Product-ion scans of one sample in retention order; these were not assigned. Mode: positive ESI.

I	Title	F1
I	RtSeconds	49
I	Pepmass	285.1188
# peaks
[82.011] 7
[83.019] 6
[93.006] 5
[110.035] 100
[111.038] 4
[120.046] 41
[130.033] 5
[166.033] 8
[212.096] 39
[213.099] 4
[257.121] 9
[268.091] 7
[285.119] 23
//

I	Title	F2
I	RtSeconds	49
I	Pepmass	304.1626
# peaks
[91.014] 10
[98.022] 19
[120.046] 20
[130.032] 4
[146.030] 5
[172.085] 12
[175.060] 15
[200.083] 25
[217.111] 59
[218.114] 8
[245.109] 100
[246.112] 10
[287.134] 5
[304.162] 15
//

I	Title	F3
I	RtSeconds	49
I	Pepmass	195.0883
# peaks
[70.021] 27
[98.022] 100
[110.035] 14
[123.010] 6
[132.926] 8
[138.034] 45
[141.035] 16
[150.938] 7
[195.089] 34
//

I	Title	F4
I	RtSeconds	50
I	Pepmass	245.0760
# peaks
[86.019] 8
[141.035] 55
[169.069] 10
[197.068] 100
[198.071] 5
//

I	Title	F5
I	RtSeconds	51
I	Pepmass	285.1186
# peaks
[82.011] 8
[83.019] 8
[93.005] 6
[98.938] 4
[110.035] 100
[111.037] 5
[120.046] 42
[130.032] 5
[166.034] 8
[212.096] 38
[257.121] 11
[268.091] 7
[285.118] 22
//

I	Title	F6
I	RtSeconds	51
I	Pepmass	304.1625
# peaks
[91.015] 10
[98.022] 22
[120.046] 21
[130.032] 5
[172.085] 12
[175.060] 15
[200.083] 28
[217.112] 66
[218.115] 6
[245.109] 100
[246.112] 11
[287.135] 5
[304.162] 14
//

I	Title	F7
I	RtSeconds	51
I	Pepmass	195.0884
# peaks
[70.021] 28
[84.039] 4
[86.019] 6
[98.022] 100
[110.035] 17
[120.046] 4
[123.010] 8
[124.078] 4
[132.926] 11
[138.035] 71
[141.035] 27
[150.939] 8
[154.044] 6
[195.088] 38
//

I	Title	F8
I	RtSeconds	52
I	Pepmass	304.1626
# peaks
[91.014] 10
[98.022] 23
[120.046] 23
[130.033] 4
[172.085] 14
[175.060] 14
[200.083] 26
[217.112] 66
[218.114] 6
[245.109] 100
[246.112] 10
[287.134] 5
[304.162] 15
//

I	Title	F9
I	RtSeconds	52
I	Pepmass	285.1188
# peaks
[70.021] 5
[82.011] 8
[83.019] 6
[93.005] 7
[110.035] 100
[111.037] 5
[120.046] 43
[127.053] 5
[130.032] 5
[166.033] 8
[212.095] 36
[257.122] 10
[268.091] 6
[285.118] 20
//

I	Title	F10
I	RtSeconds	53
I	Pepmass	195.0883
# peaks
[70.021] 31
[72.894] 5
[83.019] 6
[84.040] 5
[86.020] 9
[98.022] 100
[103.017] 6
[109.002] 4
[110.035] 25
[120.046] 11
[123.009] 14
[124.079] 7
[132.925] 16
[138.035] 95
[139.038] 5
[141.034] 46
[142.922] 4
[150.939] 16
[151.057] 4
[154.045] 11
[195.089] 36
//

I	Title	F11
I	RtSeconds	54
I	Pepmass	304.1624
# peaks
[86.056] 4
[91.015] 11
[98.022] 24
[120.046] 26
[130.032] 6
[172.085] 15
[175.060] 16
[200.083] 31
[217.112] 64
[218.114] 6
[245.109] 100
[246.113] 11
[287.135] 5
[304.162] 13
//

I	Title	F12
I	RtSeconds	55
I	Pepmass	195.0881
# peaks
[70.021] 19
[72.893] 5
[83.018] 5
[86.020] 8
[98.022] 64
[109.003] 5
[110.035] 25
[120.046] 10
[123.008] 14
[124.079] 4
[132.926] 15
[138.034] 100
[139.035] 5
[141.035] 40
[150.938] 14
[154.044] 8
[169.069] 7
[195.088] 18
//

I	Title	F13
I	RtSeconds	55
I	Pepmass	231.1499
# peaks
[70.021] 21
[72.037] 100
[84.040] 5
[86.055] 25
[103.016] 4
[110.035] 5
[113.071] 4
[116.036] 22
[120.046] 14
[130.033] 5
[132.070] 7
//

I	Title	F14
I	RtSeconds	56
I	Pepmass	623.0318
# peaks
[269.920] 5
[287.932] 6
[289.927] 9
[290.912] 5
[291.922] 4
[331.941] 13
[333.936] 5
[351.949] 10
[353.946] 4
[373.953] 4
[393.961] 24
[413.969] 15
[415.964] 14
[455.982] 25
[457.978] 6
[475.989] 23
[477.984] 43
[478.985] 4
[540.003] 100
[541.007] 10
[558.014] 39
[623.031] 94
//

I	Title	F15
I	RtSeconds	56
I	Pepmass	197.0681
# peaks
[70.021] 18
[84.003] 8
[84.040] 8
[86.019] 25
[98.022] 22
[98.937] 28
[103.017] 14
[110.036] 31
[116.951] 16
[120.046] 18
[123.010] 20
[124.078] 11
[132.926] 32
[138.035] 100
[141.034] 82
[142.922] 11
[150.938] 26
[154.044] 27
[169.069] 7
[169.106] 7
[195.064] 26
[197.068] 69
//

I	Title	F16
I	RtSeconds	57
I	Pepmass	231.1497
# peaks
[70.021] 25
[72.037] 100
[84.040] 9
[86.055] 30
[103.016] 7
[110.036] 8
[114.008] 4
[116.035] 26
[120.046] 34
[130.031] 5
[132.070] 6
[144.051] 5
[171.086] 5
//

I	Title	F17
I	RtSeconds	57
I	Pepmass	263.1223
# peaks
[70.021] 100
[84.040] 14
[86.056] 44
[91.015] 47
[95.021] 13
[98.937] 22
[110.036] 16
[116.951] 12
[120.047] 44
[122.037] 9
[129.069] 8
[130.032] 17
[132.046] 12
[144.050] 7
[147.062] 10
[155.052] 14
[159.062] 11
[170.033] 15
[175.060] 26
[176.063] 11
[197.067] 12
[203.057] 19
//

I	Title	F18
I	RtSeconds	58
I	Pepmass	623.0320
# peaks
[125.958] 4
[269.919] 5
[287.932] 6
[289.928] 8
[290.914] 5
[331.942] 13
[333.938] 5
[351.949] 10
[353.944] 4
[373.954] 5
[393.961] 26
[395.958] 5
[413.969] 15
[415.965] 14
[455.981] 19
[457.977] 6
[475.989] 22
[477.984] 41
[540.004] 100
[541.007] 11
[558.014] 35
[623.031] 83
//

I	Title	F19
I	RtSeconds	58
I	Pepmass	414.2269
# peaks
[70.021] 15
[86.056] 10
[127.054] 7
[130.017] 29
[143.087] 25
[147.046] 70
[155.053] 11
[227.082] 15
[244.110] 100
[245.114] 10
//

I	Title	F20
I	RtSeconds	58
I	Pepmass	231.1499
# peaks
[70.021] 17
[72.037] 100
[84.040] 10
[86.055] 26
[91.015] 6
[103.017] 8
[110.034] 11
[116.036] 18
[120.046] 35
[130.033] 8
[181.072] 5
//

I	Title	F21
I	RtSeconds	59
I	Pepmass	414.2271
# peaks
[70.021] 18
[86.056] 14
[120.046] 5
[127.053] 5
[129.069] 5
[130.017] 28
[143.087] 21
[147.046] 73
[148.050] 6
[155.052] 9
[227.082] 16
[244.109] 100
[245.113] 14
//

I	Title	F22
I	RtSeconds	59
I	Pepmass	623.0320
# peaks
[125.958] 4
[269.920] 4
[287.933] 4
[289.928] 9
[290.911] 5
[291.923] 4
[331.941] 14
[351.949] 10
[353.945] 6
[373.957] 4
[393.961] 24
[413.970] 14
[415.965] 14
[455.981] 19
[457.978] 6
[475.989] 23
[477.984] 41
[540.004] 100
[541.007] 9
[558.014] 32
[623.032] 91
//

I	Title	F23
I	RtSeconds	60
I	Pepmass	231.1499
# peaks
[70.021] 12
[72.037] 100
[84.039] 6
[86.056] 26
[91.014] 5
[103.016] 11
[110.035] 11
[114.006] 7
[116.035] 25
[118.029] 6
[120.046] 55
[129.069] 4
[130.031] 6
[132.070] 6
[144.049] 6
[171.086] 7
[183.064] 5
//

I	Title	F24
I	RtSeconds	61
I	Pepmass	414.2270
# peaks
[70.021] 20
[86.056] 14
[130.017] 25
[143.087] 26
[147.046] 71
[155.051] 8
[227.082] 19
[244.110] 100
[245.113] 12
//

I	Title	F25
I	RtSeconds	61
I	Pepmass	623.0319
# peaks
[269.919] 4
[287.931] 5
[289.928] 6
[290.913] 5
[291.924] 5
[329.944] 4
[331.941] 13
[333.937] 4
[351.948] 9
[353.946] 4
[373.952] 4
[393.961] 23
[413.970] 14
[415.965] 13
[455.981] 21
[457.977] 7
[475.989] 23
[477.984] 41
[540.003] 100
[541.006] 9
[558.014] 34
[623.031] 86
//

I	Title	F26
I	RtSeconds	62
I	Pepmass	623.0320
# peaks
[269.921] 5
[274.916] 4
[287.931] 4
[289.928] 8
[290.912] 5
[329.946] 4
[331.941] 14
[333.937] 4
[351.948] 7
[353.945] 5
[373.956] 5
[393.961] 25
[413.968] 16
[415.965] 14
[455.981] 21
[457.976] 7
[475.989] 24
[477.984] 43
[540.003] 100
[541.005] 9
[558.015] 34
[623.031] 89
//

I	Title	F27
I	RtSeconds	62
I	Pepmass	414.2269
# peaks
[70.021] 15
[86.056] 9
[127.053] 5
[129.069] 5
[130.017] 25
[143.086] 20
[147.046] 59
[148.050] 5
[155.053] 7
[227.082] 14
[244.109] 100
[245.114] 8
//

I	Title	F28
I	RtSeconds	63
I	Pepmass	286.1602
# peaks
[70.021] 85
[72.038] 7
[86.055] 11
[95.021] 11
[98.937] 43
[110.035] 100
[111.037] 7
[112.052] 8
[116.036] 9
[116.950] 16
[120.022] 7
[120.047] 56
[121.049] 13
[127.053] 35
[129.068] 8
[134.965] 7
[143.087] 8
[155.052] 16
[212.096] 29
[229.134] 18
[243.022] 7
[257.122] 8
//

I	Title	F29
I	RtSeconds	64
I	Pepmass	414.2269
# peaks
[70.021] 23
[86.055] 9
[98.936] 4
[120.047] 5
[127.052] 4
[129.069] 4
[130.017] 26
[143.087] 20
[147.046] 65
[148.050] 4
[155.052] 8
[175.092] 4
[198.098] 5
[227.082] 18
[244.110] 100
[245.113] 12
//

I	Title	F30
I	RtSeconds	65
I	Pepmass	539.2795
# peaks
[70.021] 18
[127.053] 100
[128.056] 9
[136.045] 9
[155.052] 73
[171.050] 13
[197.105] 7
[203.078] 12
[211.085] 8
[215.117] 57
[250.099] 11
[259.091] 17
[264.114] 22
[268.112] 27
[272.144] 8
[298.101] 33
[325.137] 16
[373.161] 11
[385.198] 30
[386.202] 8
[482.256] 21
[539.282] 40
//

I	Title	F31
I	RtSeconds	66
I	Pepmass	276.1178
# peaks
[84.004] 11
[91.015] 11
[98.938] 13
[103.017] 7
[116.951] 5
[120.046] 100
[121.050] 7
[175.061] 6
[186.066] 9
[188.046] 4
[231.092] 14
//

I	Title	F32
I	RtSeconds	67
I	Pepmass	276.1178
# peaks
[84.003] 14
[84.040] 4
[91.014] 8
[98.937] 12
[103.017] 7
[116.950] 4
[120.046] 100
[121.050] 7
[130.033] 4
[146.030] 9
[175.062] 5
[186.066] 12
[188.046] 15
[231.093] 13
//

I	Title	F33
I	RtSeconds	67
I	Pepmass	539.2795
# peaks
[70.020] 20
[127.054] 96
[128.057] 8
[136.043] 8
[155.052] 100
[171.049] 11
[197.105] 10
[203.079] 13
[215.117] 73
[231.094] 9
[250.099] 11
[255.128] 9
[259.091] 18
[264.114] 28
[268.112] 21
[272.143] 13
[298.101] 23
[325.142] 20
[373.160] 10
[385.199] 41
[482.257] 20
[539.282] 48
//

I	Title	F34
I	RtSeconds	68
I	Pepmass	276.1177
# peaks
[84.004] 11
[84.040] 5
[91.014] 9
[98.938] 13
[103.016] 6
[116.951] 5
[120.046] 100
[121.048] 6
[146.029] 16
[175.059] 4
[186.066] 11
[188.045] 20
[231.092] 9
//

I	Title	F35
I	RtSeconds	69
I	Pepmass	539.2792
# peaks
[70.021] 16
[127.053] 100
[155.052] 87
[156.056] 9
[171.050] 14
[197.103] 8
[203.079] 14
[215.116] 46
[250.099] 10
[259.089] 12
[264.115] 14
[267.062] 8
[268.112] 22
[272.141] 10
[283.093] 9
[298.102] 20
[325.138] 19
[373.163] 10
[385.200] 32
[386.203] 9
[482.259] 22
[539.283] 42
//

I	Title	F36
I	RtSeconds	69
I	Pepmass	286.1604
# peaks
[70.021] 100
[81.004] 7
[82.011] 9
[84.039] 21
[86.055] 9
[98.939] 19
[110.035] 87
[112.051] 17
[116.950] 10
[120.047] 28
[127.053] 50
[129.068] 15
[130.969] 7
[132.050] 10
[136.046] 15
[138.035] 8
[155.052] 20
[158.065] 11
[175.093] 11
[187.060] 8
[212.097] 17
[229.132] 20
//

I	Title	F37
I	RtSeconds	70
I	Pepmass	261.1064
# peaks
[70.021] 10
[84.040] 8
[86.055] 8
[91.015] 22
[98.937] 66
[103.017] 9
[107.012] 100
[113.035] 16
[116.951] 29
[119.014] 18
[120.046] 31
[130.032] 11
[134.965] 11
[136.044] 56
[141.071] 9
[146.029] 15
[154.044] 36
[155.052] 21
[169.105] 18
[188.083] 8
[197.105] 37
[261.105] 8
//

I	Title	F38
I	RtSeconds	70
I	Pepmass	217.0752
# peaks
[98.937] 17
[116.951] 7
[130.032] 5
[132.926] 7
[134.964] 5
[143.042] 12
[144.050] 100
[145.054] 5
//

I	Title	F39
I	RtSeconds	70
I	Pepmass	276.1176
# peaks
[84.003] 12
[84.040] 4
[91.014] 6
[98.937] 18
[103.017] 5
[116.952] 7
[118.031] 5
[120.046] 100
[121.049] 5
[130.032] 4
[132.047] 4
[144.050] 8
[146.030] 22
[159.063] 6
[170.033] 5
[186.065] 10
[188.045] 31
[231.091] 11
//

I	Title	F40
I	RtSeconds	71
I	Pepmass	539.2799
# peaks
[70.022] 22
[127.053] 100
[128.056] 10
[155.053] 95
[156.054] 10
[171.050] 26
[197.103] 12
[203.078] 19
[215.117] 65
[250.100] 14
[259.089] 17
[264.114] 11
[268.112] 18
[272.146] 12
[283.091] 16
[298.100] 13
[325.137] 17
[373.162] 11
[385.198] 35
[482.255] 27
[483.260] 12
[539.282] 41
//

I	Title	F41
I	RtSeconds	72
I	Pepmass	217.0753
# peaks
[98.937] 21
[116.950] 7
[130.033] 5
[132.926] 6
[143.041] 11
[144.050] 100
[145.053] 5
[150.938] 6
//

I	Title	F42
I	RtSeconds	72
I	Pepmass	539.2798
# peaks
[70.020] 13
[120.046] 7
[127.053] 100
[128.055] 9
[155.052] 81
[156.054] 10
[171.050] 24
[188.047] 11
[203.079] 19
[205.074] 12
[215.117] 64
[216.120] 8
[259.088] 10
[268.111] 22
[272.145] 11
[283.091] 32
[325.137] 17
[335.083] 9
[373.161] 12
[385.199] 35
[482.252] 24
[539.282] 36
//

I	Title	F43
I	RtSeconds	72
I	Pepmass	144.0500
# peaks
[64.993] 9
[76.996] 13
[88.997] 12
[91.015] 71
[102.009] 12
[103.015] 30
[115.019] 100
[116.026] 22
[117.022] 95
[118.031] 27
[127.021] 19
[128.016] 45
[129.016] 8
[142.035] 33
[144.050] 97
//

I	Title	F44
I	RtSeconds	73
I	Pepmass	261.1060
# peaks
[70.021] 12
[91.015] 12
[98.022] 6
[98.937] 33
[103.016] 6
[107.012] 100
[108.016] 6
[113.035] 13
[116.951] 12
[119.015] 11
[120.046] 21
[125.037] 5
[134.965] 6
[136.044] 62
[141.071] 8
[147.014] 6
[153.036] 7
[154.044] 30
[155.052] 24
[169.106] 11
[197.104] 28
[261.105] 6
//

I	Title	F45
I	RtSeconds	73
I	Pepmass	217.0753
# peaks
[98.937] 19
[116.951] 7
[130.032] 4
[132.926] 5
[143.042] 13
[144.050] 100
[145.054] 5
[150.939] 5
//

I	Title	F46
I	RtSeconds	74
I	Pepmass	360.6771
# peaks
[70.021] 10
[84.040] 11
[86.056] 9
[110.035] 40
[116.036] 18
[129.069] 33
[155.051] 11
[156.050] 6
[171.031] 10
[176.092] 9
[235.100] 6
[243.024] 31
[261.037] 65
[277.010] 26
[279.049] 100
[280.051] 8
[299.056] 7
[303.050] 11
[317.068] 23
[318.072] 6
[321.061] 10
[335.079] 37
//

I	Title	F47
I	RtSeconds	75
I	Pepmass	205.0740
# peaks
[91.015] 23
[103.017] 39
[105.032] 7
[114.007] 19
[115.019] 6
[117.023] 8
[118.030] 4
[120.046] 100
[121.050] 5
[130.032] 11
[131.016] 9
[132.049] 23
//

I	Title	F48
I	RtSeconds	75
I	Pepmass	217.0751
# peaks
[98.937] 19
[116.951] 10
[130.032] 6
[132.926] 6
[143.042] 11
[144.050] 100
[145.053] 6
[150.939] 6
//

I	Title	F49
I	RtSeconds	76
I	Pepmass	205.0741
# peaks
[91.014] 34
[93.030] 5
[103.017] 42
[105.033] 7
[114.007] 18
[115.018] 4
[117.022] 6
[118.029] 6
[120.046] 100
[121.050] 6
[130.032] 11
[131.016] 8
[132.048] 17
//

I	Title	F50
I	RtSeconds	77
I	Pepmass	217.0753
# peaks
[98.937] 29
[116.951] 14
[130.032] 6
[132.927] 9
[134.965] 6
[143.042] 13
[144.050] 100
[145.054] 5
[150.939] 7
//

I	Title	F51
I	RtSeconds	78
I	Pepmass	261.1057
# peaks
[70.021] 13
[91.015] 11
[98.022] 16
[98.937] 6
[107.012] 100
[108.016] 6
[113.035] 15
[119.014] 15
[136.044] 78
[137.045] 4
[147.014] 6
[153.036] 6
[154.044] 43
[155.052] 23
[188.082] 7
[261.105] 7
//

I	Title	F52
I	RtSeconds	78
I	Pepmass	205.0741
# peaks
[91.015] 25
[103.017] 44
[105.033] 6
[114.007] 19
[115.019] 5
[117.022] 7
[118.029] 8
[120.046] 100
[121.050] 5
[130.033] 16
[131.017] 10
[132.048] 19
[146.029] 4
//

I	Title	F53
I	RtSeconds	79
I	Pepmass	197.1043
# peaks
[70.021] 38
[72.036] 13
[72.894] 14
[84.039] 8
[98.022] 9
[98.937] 38
[100.038] 11
[110.035] 27
[116.953] 10
[120.046] 10
[123.010] 13
[124.078] 35
[132.925] 34
[138.034] 100
[139.036] 11
[142.923] 7
[150.938] 34
[153.036] 18
[154.044] 73
[169.107] 19
[195.063] 27
[197.104] 29
//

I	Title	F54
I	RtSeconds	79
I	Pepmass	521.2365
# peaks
[136.044] 19
[155.052] 7
[233.108] 5
[261.105] 100
[262.108] 18
//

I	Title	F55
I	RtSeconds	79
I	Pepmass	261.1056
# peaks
[70.021] 12
[91.014] 12
[98.022] 17
[98.937] 5
[107.012] 100
[108.016] 5
[113.035] 14
[119.015] 16
[136.044] 80
[137.045] 6
[147.013] 6
[153.036] 5
[154.044] 43
[155.052] 23
[188.082] 7
[261.105] 7
//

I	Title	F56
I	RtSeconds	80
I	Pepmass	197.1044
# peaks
[70.021] 40
[72.037] 9
[84.040] 7
[98.021] 10
[98.937] 30
[100.037] 10
[110.036] 16
[116.951] 8
[120.047] 13
[123.008] 14
[124.079] 39
[132.926] 25
[138.035] 59
[139.037] 8
[141.108] 7
[142.922] 10
[150.939] 22
[153.037] 21
[154.045] 100
[169.106] 27
[195.063] 19
[197.105] 42
//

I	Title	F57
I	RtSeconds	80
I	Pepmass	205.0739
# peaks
[91.014] 32
[103.017] 51
[105.033] 7
[114.007] 22
[115.018] 6
[117.022] 6
[118.030] 10
[120.046] 100
[121.049] 6
[130.032] 12
[131.016] 10
[132.048] 28
[146.030] 6
//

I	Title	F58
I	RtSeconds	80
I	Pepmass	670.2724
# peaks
[261.106] 10
[280.081] 100
[281.083] 8
//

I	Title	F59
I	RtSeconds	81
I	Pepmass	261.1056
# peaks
[70.021] 12
[91.014] 14
[98.022] 18
[98.937] 5
[107.012] 100
[108.016] 5
[113.035] 15
[119.015] 16
[136.044] 82
[137.046] 6
[147.014] 7
[153.036] 6
[154.044] 45
[155.052] 22
[188.082] 7
[261.106] 6
//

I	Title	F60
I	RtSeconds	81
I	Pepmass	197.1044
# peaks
[70.021] 44
[72.037] 11
[98.022] 13
[98.937] 7
[100.037] 12
[110.034] 9
[120.046] 5
[123.008] 5
[124.078] 41
[126.046] 5
[132.926] 10
[137.039] 6
[138.034] 24
[141.107] 7
[150.939] 7
[153.036] 18
[154.045] 100
[155.048] 5
[169.106] 25
[180.075] 7
[195.063] 7
[197.105] 28
//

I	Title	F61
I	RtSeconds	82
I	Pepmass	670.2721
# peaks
[261.104] 10
[280.080] 100
[281.084] 9
//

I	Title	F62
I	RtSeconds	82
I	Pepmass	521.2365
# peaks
[136.044] 19
[155.052] 8
[233.108] 4
[261.106] 100
[262.109] 18
//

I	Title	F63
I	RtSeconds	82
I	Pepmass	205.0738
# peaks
[91.015] 30
[93.030] 5
[103.017] 46
[105.032] 10
[114.006] 21
[115.020] 8
[117.022] 9
[118.029] 7
[120.046] 100
[121.050] 7
[130.031] 14
[131.017] 9
[132.048] 25
[142.034] 5
[143.042] 4
[144.050] 4
[146.030] 5
//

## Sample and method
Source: Paenibacillus
MS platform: impact HD
Treatment: coffee extract
Medium: BHI
Time: 96 h
Material: bacterial culture extract
Title: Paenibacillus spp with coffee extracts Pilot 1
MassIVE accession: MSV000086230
